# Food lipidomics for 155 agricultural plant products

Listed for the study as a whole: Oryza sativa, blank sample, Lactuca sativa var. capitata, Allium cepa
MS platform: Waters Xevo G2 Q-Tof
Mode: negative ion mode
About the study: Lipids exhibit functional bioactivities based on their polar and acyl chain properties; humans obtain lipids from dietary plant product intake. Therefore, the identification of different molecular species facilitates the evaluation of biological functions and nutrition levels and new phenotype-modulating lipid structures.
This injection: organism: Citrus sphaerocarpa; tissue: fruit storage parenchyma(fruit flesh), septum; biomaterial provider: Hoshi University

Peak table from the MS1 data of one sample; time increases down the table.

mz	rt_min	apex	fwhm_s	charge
756.4309	7.93	2.3e2	2	-
133.0163	7.93	2.1e2	1	-
669.4640	7.94	2.8e2	3	-
261.8842	7.94	1.7e2	3	-
129.0210	7.94	1.2e2	3	-
672.4800	7.95	3.9e2	4	-
146.9623	7.96	2.1e2	3	-
155.9516	7.96	1.5e2	2	-
123.0555	7.96	1.4e2	2	-
124.0532	7.96	3.3e2	2	-
159.9775	7.96	1.9e2	2	-
755.5675	7.96	1.5e2	2	-
699.5023	7.96	1.8e2	5	-
107.0268	7.96	1.4e2	2	-
226.9018	7.97	1.1e2	2	-
257.8192	7.97	1.1e2	2	-
197.8089	7.97	2.7e2	2	-
101.9321	7.97	2.1e2	5	-
245.9487	7.97	1.6e2	2	-
693.4478	7.98	2.8e2	4	-
219.8438	7.98	2.4e2	2	-
754.4192	7.98	1.4e2	2	-
972.7930	7.98	3.2e2	3	-
133.0130	7.99	3.8e2	3	-
756.4386	7.99	2.0e2	1	-
182.8363	7.99	1.5e2	2	-
115.0006	7.99	1.4e2	3	-
971.7873	8.00	4.8e2	4	-
783.5969	8.00	1.9e2	2	-
732.4425	8.01	1.4e2	2	-
673.4748	8.01	3.5e2	3	-
110.0372	8.01	2.7e2	1	-
757.4531	8.02	2.1e2	1	-
697.4791	8.02	5.6e2	2	-
670.4565	8.02	3.7e2	2	-
672.4724	8.03	4.8e2	5	-
231.9298	8.03	2.1e2	1	-
322.7138	8.03	5.4e2	2	-
160.9744	8.03	1.2e2	1	-
324.7113	8.03	2.4e2	2	-
669.4540	8.03	2.4e2	2	-
320.7194	8.03	2.3e2	2	-
699.4948	8.04	1.9e2	2	-
300.2065	8.04	1.9e2	3	-
139.0091	8.04	1.7e2	1	-
485.2917	8.04	1.2e2	2	-
173.0095	8.06	2.9e2	2	-
136.0538	8.06	1.9e2	2	-
293.1740	8.06	1.2e2	2	-
219.8485	8.06	2.0e2	2	-
101.9346	8.07	2.3e2	5	-
698.4913	8.07	1.8e2	5	-
102.9334	8.07	1.1e2	4	-
669.4422	8.07	5.8e2	3	-
318.7161	8.07	1.2e2	2	-
187.9408	8.08	1.8e2	2	-
197.8080	8.08	1.6e2	3	-
756.4511	8.08	1.4e2	2	-
142.8823	8.09	3.4e2	1	-
485.2898	8.09	3.3e2	2	-
110.0363	8.09	2.0e2	2	-
755.5497	8.09	1.9e2	2	-
133.0135	8.10	4.8e2	1	-
432.6326	8.10	1.0e2	2	-
697.4787	8.10	4.0e2	6	-
159.9763	8.10	1.3e2	3	-
299.1981	8.11	4.3e2	3	-
136.0505	8.11	3.0e2	2	-
182.8424	8.11	1.1e2	2	-
106.0398	8.11	1.4e2	5	-
245.9478	8.11	9.9e1	2	-
162.8917	8.11	2.6e2	2	-
146.8800	8.12	2.4e2	4	-
146.9646	8.12	3.0e2	2	-
322.7190	8.12	2.6e2	2	-
144.8813	8.13	3.4e2	6	-
485.2815	8.13	2.1e2	1	-
182.8380	8.13	1.6e2	4	-
673.4859	8.14	4.8e2	2	-
771.3902	8.14	2.1e2	2	-
129.0194	8.14	1.6e2	3	-
159.9710	8.14	1.4e2	3	-
755.5576	8.14	3.2e2	1	-
694.4557	8.14	2.2e2	2	-
115.0024	8.14	1.8e2	2	-
137.0073	8.14	1.7e2	2	-
124.0498	8.14	1.6e2	4	-
142.8835	8.15	2.5e2	2	-
112.9980	8.15	1.3e2	3	-
112.0138	8.15	1.2e2	2	-
102.9313	8.16	1.4e2	5	-
432.6263	8.16	2.3e2	2	-
696.4792	8.16	4.2e2	5	-
195.8094	8.16	2.5e2	6	-
134.0362	8.16	1.8e2	4	-
137.0332	8.16	1.2e2	2	-
697.4882	8.17	3.6e2	3	1
111.0123	8.18	5.1e2	3	-
197.8082	8.18	3.0e2	2	-
130.0423	8.18	4.3e2	1	-
756.4541	8.18	1.3e2	2	-
136.0522	8.19	2.3e2	2	-
173.0078	8.19	1.5e2	3	-
673.4878	8.19	1.2e2	2	-
672.4736	8.20	4.6e2	4	-
318.7291	8.21	3.2e2	2	-
146.9676	8.21	1.6e2	2	-
669.4494	8.22	3.2e2	3	-
320.7196	8.23	3.5e2	6	-
286.7557	8.23	1.0e2	3	-
885.4799	8.23	1.0e2	3	-
783.5833	8.24	1.3e2	2	-
150.0681	8.24	1.1e2	2	-
159.9782	8.25	1.5e2	5	-
780.4442	8.25	1.5e2	2	-
137.0297	8.26	1.8e2	4	-
221.8426	8.26	1.7e2	1	-
485.2820	8.26	1.3e2	2	-
758.4526	8.26	1.2e2	3	-
197.8054	8.27	3.6e2	1	-
169.8809	8.27	1.2e2	2	-
144.8789	8.27	2.0e2	1	-
101.9301	8.27	9.9e1	2	-
152.0453	8.28	1.1e2	2	-
159.9756	8.29	2.2e2	3	-
195.8131	8.29	2.2e2	3	-
187.9426	8.30	2.7e2	2	-
156.8996	8.30	2.6e2	2	-
669.4473	8.30	3.6e2	4	1
148.0508	8.30	3.2e2	1	-
231.9331	8.30	2.2e2	2	-
146.8800	8.31	1.2e2	3	-
694.4535	8.31	2.5e2	2	-
696.4681	8.32	4.5e2	3	-
226.9013	8.32	2.0e2	2	-
112.9855	8.32	1.3e2	3	-
142.8847	8.32	2.9e2	2	-
121.0395	8.32	1.5e2	4	-
173.0079	8.33	1.7e2	3	-
758.4521	8.33	1.5e2	1	-
673.4733	8.33	3.0e2	2	-
219.8465	8.33	2.3e2	3	-
192.0252	8.34	2.3e2	3	-
299.2041	8.34	5.5e2	3	-
324.7120	8.34	2.1e2	3	-
322.7199	8.35	4.6e2	3	-
159.9797	8.35	2.8e2	1	-
142.8824	8.35	4.9e2	2	-
115.0004	8.35	1.5e2	2	-
672.4714	8.35	3.9e2	4	-
699.4919	8.35	1.1e2	2	-
693.4544	8.36	2.6e2	2	-
696.4671	8.36	3.7e2	3	-
756.4410	8.36	1.9e2	3	-
670.4579	8.36	1.8e2	3	-
146.9655	8.37	2.9e2	3	-
134.0336	8.37	1.1e2	4	-
101.9337	8.37	3.8e2	3	-
195.8106	8.37	1.4e2	2	-
672.4580	8.38	6.0e2	2	-
673.4720	8.38	2.5e2	2	-
432.6258	8.38	2.3e2	2	-
255.8185	8.39	1.2e2	2	-
162.8990	8.40	1.9e2	1	-
137.0376	8.40	1.2e2	2	-
669.4437	8.40	3.8e2	2	-
106.0414	8.40	1.4e2	3	-
299.2063	8.41	3.0e2	1	-
802.5670	8.41	1.9e2	2	-
148.0518	8.42	2.0e2	3	-
297.9805	8.42	1.8e2	3	-
106.0355	8.43	2.9e2	2	-
673.4863	8.43	2.4e2	3	-
130.0400	8.43	1.3e2	5	-
699.4846	8.44	2.1e2	2	-
195.8098	8.44	1.7e2	3	-
999.8313	8.44	1.7e2	1	-
322.7109	8.45	3.6e2	5	-
320.7203	8.45	3.4e2	2	-
286.7589	8.45	1.6e2	3	-
672.4689	8.45	5.7e2	3	-
173.0116	8.45	1.7e2	2	-
755.4310	8.46	1.4e2	2	-
697.4889	8.46	3.7e2	4	-
136.0481	8.46	1.4e2	2	-
670.4506	8.47	1.7e2	5	-
106.0391	8.47	1.7e2	2	-
299.2022	8.48	4.0e2	5	-
697.4774	8.48	2.9e2	2	-
999.8382	8.48	2.3e2	2	-
120.0553	8.48	1.6e2	3	-
320.7143	8.48	2.9e2	3	-
771.4021	8.48	1.5e2	2	-
115.9198	8.48	1.2e2	3	-
133.0134	8.49	4.5e2	1	-
673.4982	8.49	2.5e2	3	-
148.0544	8.49	1.8e2	3	-
115.0034	8.49	1.1e2	2	-
187.9402	8.50	3.5e2	2	-
121.0368	8.50	1.6e2	4	-
134.0342	8.50	1.6e2	3	-
697.4959	8.51	2.7e2	2	-
756.4384	8.51	2.3e2	1	-
121.0417	8.51	2.1e2	3	-
324.7209	8.51	1.8e2	3	-
146.8788	8.51	2.3e2	2	-
318.7185	8.51	1.2e2	4	-
320.7182	8.52	3.9e2	3	-
124.0523	8.52	2.7e2	2	-
106.0397	8.52	1.4e2	2	-
107.0266	8.52	1.3e2	3	-
142.8838	8.52	2.9e2	3	-
123.0583	8.52	1.8e2	3	-
739.4548	8.52	1.6e2	7	-
139.0067	8.53	3.7e2	2	-
219.8452	8.53	2.6e2	4	-
758.4504	8.54	1.7e2	2	-
694.4441	8.54	1.6e2	2	-
322.7175	8.54	3.1e2	1	-
693.4554	8.54	2.6e2	4	-
111.0095	8.55	5.5e2	7	-
182.8372	8.55	2.3e2	3	-
696.4505	8.55	1.9e2	4	-
769.4235	8.55	1.5e2	3	-
115.0069	8.56	2.0e2	2	-
192.0219	8.56	1.5e2	3	-
199.8087	8.56	1.0e2	2	-
101.9374	8.57	2.2e2	2	-
195.8083	8.57	4.3e2	1	-
669.4352	8.57	2.8e2	2	-
133.0178	8.58	3.8e2	2	-
157.9352	8.58	1.4e2	2	-
673.4813	8.58	4.6e2	2	-
694.4378	8.58	1.8e2	1	-
124.0503	8.58	1.4e2	2	-
142.8843	8.59	3.4e2	2	-
106.0411	8.59	1.7e2	2	-
101.9329	8.59	2.8e2	2	-
757.4369	8.59	1.7e2	2	-
695.4602	8.60	4.9e2	3	1
758.4449	8.60	1.7e2	2	-
137.0347	8.60	1.5e2	2	-
297.9801	8.60	1.1e2	5	-
219.8495	8.60	3.1e2	3	-
756.4285	8.60	1.6e2	3	-
322.7173	8.60	5.5e2	1	-
187.9434	8.61	1.9e2	2	-
120.0174	8.61	1.7e2	2	-
699.4841	8.61	1.7e2	2	-
756.4442	8.62	1.8e2	2	-
127.0496	8.62	1.7e2	3	-
107.0253	8.62	1.1e2	2	-
697.4802	8.62	4.8e2	2	-
219.8450	8.63	2.1e2	2	-
111.0026	8.63	2.9e2	1	-
195.8078	8.63	1.9e2	3	-
755.5477	8.63	1.0e2	2	-
111.0119	8.64	4.6e2	3	-
133.0138	8.64	3.5e2	3	-
320.7161	8.65	3.8e2	4	-
119.0282	8.65	1.1e2	2	-
159.9754	8.65	2.2e2	2	-
111.0077	8.66	5.3e2	2	-
696.4620	8.66	3.2e2	2	-
142.8844	8.66	2.9e2	3	-
187.9423	8.66	2.1e2	2	-
199.8055	8.66	1.8e2	3	-
322.7128	8.66	4.8e2	3	-
115.0044	8.67	1.3e2	2	-
231.9311	8.67	1.6e2	5	-
159.9788	8.68	1.6e2	3	-
670.4474	8.68	4.1e2	2	-
669.4491	8.69	3.7e2	6	-
756.4387	8.69	1.2e2	2	-
322.7236	8.69	3.4e2	2	-
182.8403	8.69	2.2e2	3	-
673.4711	8.70	2.5e2	4	-
734.4675	8.70	1.1e2	3	-
739.4508	8.71	3.6e2	2	-
319.2260	8.71	2.0e2	3	-
148.0494	8.71	1.4e2	2	-
158.8905	8.72	1.7e2	5	-
130.0437	8.72	1.3e2	2	-
320.7170	8.72	2.4e2	2	-
324.7150	8.72	2.1e2	4	-
192.0267	8.72	1.9e2	2	-
146.9669	8.72	5.0e2	3	-
693.4408	8.72	4.1e2	5	-
111.0110	8.73	6.0e2	2	-
199.8040	8.73	1.2e2	2	-
697.4678	8.73	3.2e2	2	-
122.0359	8.73	1.6e2	2	-
106.0442	8.73	1.1e2	4	-
136.0518	8.74	1.8e2	4	-
137.0369	8.75	1.3e2	3	-
318.7216	8.75	1.9e2	2	-
134.8988	8.75	1.1e2	3	-
182.8339	8.76	2.8e2	3	-
672.4802	8.76	2.6e2	2	-
187.9441	8.76	1.8e2	3	-
101.9353	8.77	1.7e2	5	-
129.0185	8.77	2.2e2	2	-
432.6250	8.77	1.1e2	3	-
133.0159	8.77	3.0e2	6	-
694.4499	8.78	1.6e2	2	-
142.8874	8.78	2.2e2	2	-
173.0129	8.78	1.3e2	2	-
129.0231	8.79	1.6e2	2	-
669.4391	8.79	2.0e2	2	-
197.8054	8.80	1.5e2	2	-
121.0429	8.80	1.2e2	3	-
137.0383	8.80	1.2e2	1	-
219.8492	8.80	2.3e2	3	-
123.0601	8.80	1.1e2	2	-
146.9689	8.81	3.6e2	1	-
127.0504	8.81	1.3e2	2	-
107.0254	8.81	1.3e2	3	-
299.1956	8.81	3.7e2	3	-
115.0066	8.82	1.1e2	2	-
124.0505	8.82	3.1e2	3	-
146.8781	8.82	2.7e2	1	-
693.4550	8.82	2.2e2	1	-
159.9759	8.83	2.6e2	2	-
734.4548	8.83	1.8e2	3	-
115.0066	8.83	1.1e2	2	-
187.9442	8.83	2.6e2	3	-
115.0028	8.84	3.3e2	1	-
142.8835	8.84	2.9e2	4	-
240.8721	8.84	1.8e2	4	-
157.9287	8.84	1.4e2	3	-
119.9473	8.84	1.5e2	2	-
694.4498	8.85	1.3e2	2	-
322.7158	8.85	4.2e2	6	-
320.7171	8.85	3.3e2	3	-
669.4391	8.86	3.3e2	2	1
756.4440	8.86	1.4e2	3	-
673.4740	8.87	2.4e2	2	-
324.7181	8.87	1.6e2	2	-
148.0531	8.89	2.3e2	2	-
159.9733	8.89	2.0e2	3	-
162.8907	8.89	1.6e2	3	-
144.8824	8.89	4.6e2	3	-
197.8101	8.89	1.9e2	4	-
111.0086	8.90	5.2e2	5	-
142.8808	8.90	4.4e2	2	-
697.4867	8.90	3.3e2	5	-
320.7114	8.91	3.7e2	3	-
146.9642	8.91	2.9e2	2	-
693.4325	8.92	5.1e2	2	-
696.4581	8.92	2.0e2	2	-
245.9474	8.92	1.0e2	2	-
322.7154	8.92	3.3e2	7	-
243.9501	8.92	1.2e2	4	-
138.0182	8.92	4.1e2	2	-
146.9683	8.92	2.3e2	1	-
485.2821	8.92	1.6e2	2	-
318.7220	8.93	2.0e2	2	-
299.2012	8.93	5.4e2	7	-
137.0312	8.94	1.1e2	1	-
197.8043	8.94	4.1e2	1	-
133.0160	8.94	3.6e2	2	-
187.9431	8.94	1.3e2	4	-
755.5649	8.95	1.2e2	3	-
146.9653	8.97	2.8e2	2	-
320.7200	8.97	3.7e2	2	-
669.4495	8.97	3.2e2	5	-
146.8822	8.97	4.7e2	2	-
124.0501	8.97	1.0e2	4	-
121.0391	8.98	1.1e2	3	-
115.0037	8.98	1.9e2	2	-
300.2007	8.98	1.3e2	1	-
136.0528	8.99	2.4e2	2	-
319.2277	8.99	1.4e2	2	-
159.9780	8.99	3.6e2	2	-
113.0020	8.99	1.2e2	3	-
142.8842	9.00	2.2e2	3	-
146.9614	9.01	6.0e2	2	-
109.0432	9.01	5.0e2	3	-
699.4825	9.01	1.3e2	2	-
124.0526	9.01	1.2e2	2	-
219.8405	9.01	1.2e2	1	-
138.0231	9.01	2.3e2	2	-
673.4728	9.02	2.5e2	2	-
192.0270	9.02	1.5e2	3	-
107.0238	9.02	2.4e2	2	-
101.9356	9.02	2.2e2	4	-
159.8950	9.02	1.0e2	3	-
106.0379	9.03	4.1e2	2	-
116.9305	9.03	1.2e2	3	-
197.8090	9.03	2.0e2	3	-
137.0340	9.03	1.1e2	3	-
139.0041	9.03	1.1e2	2	-
320.7192	9.04	3.7e2	2	-
123.0557	9.04	2.5e2	4	-
148.0537	9.04	1.2e2	3	-
130.0439	9.04	1.6e2	2	-
670.4538	9.04	1.9e2	1	-
111.0196	9.04	1.2e2	2	-
159.9746	9.05	2.2e2	2	-
195.8122	9.05	1.5e2	5	-
